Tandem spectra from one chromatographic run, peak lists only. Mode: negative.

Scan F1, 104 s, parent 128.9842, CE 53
72.9935 81
84.9438 100
85.0303 89
91.9916 29
100.9893 45
105.1070 29

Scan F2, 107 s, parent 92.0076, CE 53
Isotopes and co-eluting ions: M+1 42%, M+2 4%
50.2758 80
53.3981 91
69.4029 100

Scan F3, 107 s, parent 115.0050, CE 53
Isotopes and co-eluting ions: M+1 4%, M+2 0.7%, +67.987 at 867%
67.0569 1
71.0140 100
91.9922 2
109.1448 1
115.0049 12

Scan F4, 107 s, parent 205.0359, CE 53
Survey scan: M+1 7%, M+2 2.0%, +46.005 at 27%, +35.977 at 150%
52.0486 37
59.0138 48
70.8967 47
91.9887 100
91.9947 90
107.0802 48
182.7844 48

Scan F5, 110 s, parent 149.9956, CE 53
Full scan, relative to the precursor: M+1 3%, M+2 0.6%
55.6743 18
71.4042 23
76.8226 22
91.9912 29
106.0062 32
135.5350 26
146.6609 24
149.9959 100

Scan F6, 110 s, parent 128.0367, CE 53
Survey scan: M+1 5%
58.3586 16
90.0375 18
91.9916 22
100.5120 18
120.4880 17
128.0364 100

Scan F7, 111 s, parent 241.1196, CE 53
82.0302 55
91.9897 73
91.9946 61
197.1297 88
241.1217 100

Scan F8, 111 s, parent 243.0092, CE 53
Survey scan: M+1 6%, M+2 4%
89.0362 84
106.8806 100
156.1908 73
224.8820 88

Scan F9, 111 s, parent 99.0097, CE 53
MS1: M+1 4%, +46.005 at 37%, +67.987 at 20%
52.0673 27
54.0314 32
71.0140 100
91.9880 50
91.9929 58

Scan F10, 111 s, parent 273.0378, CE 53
61.9300 2
68.9958 100
71.0140 4
89.0251 32
91.9916 4
112.9870 24
251.1385 2

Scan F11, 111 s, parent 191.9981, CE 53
60.0819 4
61.0678 5
80.9656 100
91.9897 5
114.0572 11

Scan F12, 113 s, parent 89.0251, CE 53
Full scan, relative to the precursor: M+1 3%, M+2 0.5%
71.0141 3
87.0096 3
89.0252 100

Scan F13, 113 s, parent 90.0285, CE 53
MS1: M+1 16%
50.5038 3
52.2695 3
53.0884 3
53.1845 3
53.2297 3
56.4594 4
75.2410 3
90.0284 100

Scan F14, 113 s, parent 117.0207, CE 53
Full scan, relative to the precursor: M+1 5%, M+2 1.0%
73.0298 37
74.0331 100
100.0133 12

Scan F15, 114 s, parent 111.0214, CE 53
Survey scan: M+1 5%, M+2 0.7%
51.3167 2
52.6039 1
54.2386 1
84.3762 1
90.4217 2
91.9927 4
111.0214 100

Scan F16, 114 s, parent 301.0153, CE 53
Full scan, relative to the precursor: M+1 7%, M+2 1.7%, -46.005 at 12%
66.0607 1
68.9958 14
71.1049 2
73.0297 100
78.9594 3
91.9910 2
99.0099 6
117.0208 53
229.9965 2
263.8475 2
275.9658 2
285.1011 2

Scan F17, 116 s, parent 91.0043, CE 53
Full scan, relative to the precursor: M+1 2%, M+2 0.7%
62.8152 76
69.4926 85
71.5832 100
76.1823 85

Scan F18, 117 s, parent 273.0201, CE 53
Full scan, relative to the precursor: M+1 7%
65.0185 3
68.9959 100
89.0253 27
91.9870 3
91.9923 6
112.9872 23
126.9260 3
173.9608 3
266.0094 3

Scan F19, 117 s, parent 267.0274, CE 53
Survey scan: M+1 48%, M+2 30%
57.0346 51
80.9659 46
85.0300 100
91.9882 57
91.9932 96

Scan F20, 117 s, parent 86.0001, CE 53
77.5696 6
80.8129 6
86.0002 100

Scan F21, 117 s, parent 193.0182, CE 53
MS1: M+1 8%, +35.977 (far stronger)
79.9579 11
80.9656 100
91.9918 17
171.9369 4
193.0183 12

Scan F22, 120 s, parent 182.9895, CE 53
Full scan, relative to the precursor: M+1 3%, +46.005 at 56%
68.9959 100
112.9871 26

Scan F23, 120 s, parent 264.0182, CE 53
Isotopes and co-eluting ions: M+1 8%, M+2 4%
57.9757 100

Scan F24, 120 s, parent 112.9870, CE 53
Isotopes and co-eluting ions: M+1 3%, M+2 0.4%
68.9958 100
91.0975 1
91.9912 5
112.9871 3

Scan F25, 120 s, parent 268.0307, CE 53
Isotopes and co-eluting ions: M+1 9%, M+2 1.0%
61.9884 100
73.0983 1
91.9920 1
163.1206 1

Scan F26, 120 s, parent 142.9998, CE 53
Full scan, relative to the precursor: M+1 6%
53.0033 59
62.0891 21
64.9941 22
68.9987 25
86.0326 21
91.9912 53
96.9947 24
100.0461 23
124.9899 38
143.0005 100

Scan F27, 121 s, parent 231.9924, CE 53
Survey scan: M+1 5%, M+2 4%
57.9756 100
91.9927 4
108.0469 4
217.7810 2

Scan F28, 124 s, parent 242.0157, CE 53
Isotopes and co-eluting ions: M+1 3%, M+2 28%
59.0140 75
60.0174 39
71.0143 41
72.0178 33
72.9936 49
100.0136 31
112.9900 79
113.9932 95
143.0008 49
144.0039 100
174.0144 71
195.0381 25
242.0169 34

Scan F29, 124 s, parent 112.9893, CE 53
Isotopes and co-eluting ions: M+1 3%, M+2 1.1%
68.9958 100
72.9934 3
106.6583 1
112.9885 3

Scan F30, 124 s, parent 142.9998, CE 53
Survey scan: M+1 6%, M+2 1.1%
55.0188 38
56.9157 31
59.0138 73
71.0140 66
72.9933 33
84.9044 31
87.0095 100
99.9272 43
115.0055 55
127.0059 46

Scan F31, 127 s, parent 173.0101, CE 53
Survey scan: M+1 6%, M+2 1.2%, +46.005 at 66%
72.0175 36
91.9915 62
94.1315 24
112.9895 32
113.9930 70
125.9930 26
143.0016 29
144.0040 100

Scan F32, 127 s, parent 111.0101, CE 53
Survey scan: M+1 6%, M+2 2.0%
55.0188 48
83.0145 100
91.9907 46
111.0102 38

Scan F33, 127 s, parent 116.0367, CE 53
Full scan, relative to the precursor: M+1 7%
72.0457 12
74.0250 100
85.9437 4
91.9898 3
116.0369 8

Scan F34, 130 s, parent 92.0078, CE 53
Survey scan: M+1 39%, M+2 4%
50.6520 81
80.9915 100

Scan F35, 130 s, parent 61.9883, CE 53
61.9883 100

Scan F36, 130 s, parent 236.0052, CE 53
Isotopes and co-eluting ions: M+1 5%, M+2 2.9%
61.9883 100
66.9222 5
91.9908 6
118.1088 6

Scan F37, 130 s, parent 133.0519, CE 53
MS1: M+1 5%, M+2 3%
55.9656 13
58.0020 14
64.0641 14
68.9958 100
71.0139 93
84.0532 13
91.9920 39
112.9869 15
133.0522 25

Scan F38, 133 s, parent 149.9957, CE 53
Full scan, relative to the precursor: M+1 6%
62.9749 19
63.9762 25
91.9883 66
91.9945 42
120.9966 24
149.9958 100

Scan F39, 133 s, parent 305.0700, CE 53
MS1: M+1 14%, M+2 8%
53.9462 6
59.0138 23
74.0765 7
79.9579 28
96.9612 100
129.9373 6
158.9929 6
186.1792 7
284.8027 6
305.0706 18

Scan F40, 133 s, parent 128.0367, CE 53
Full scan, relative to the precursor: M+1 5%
65.8178 30
70.6449 25
78.4266 30
91.9917 38
98.3994 34
128.0370 100

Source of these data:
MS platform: Thermo Q Exactive Orbitrap
Sample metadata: run type: pooled QC; chromatography: HILIC; Merck SeQuant ZIC-HILIC (150 x 2.1 mm, 5 µm); material: Duodenum; treatment group: Quality Control; sample source: Quality Control
Title: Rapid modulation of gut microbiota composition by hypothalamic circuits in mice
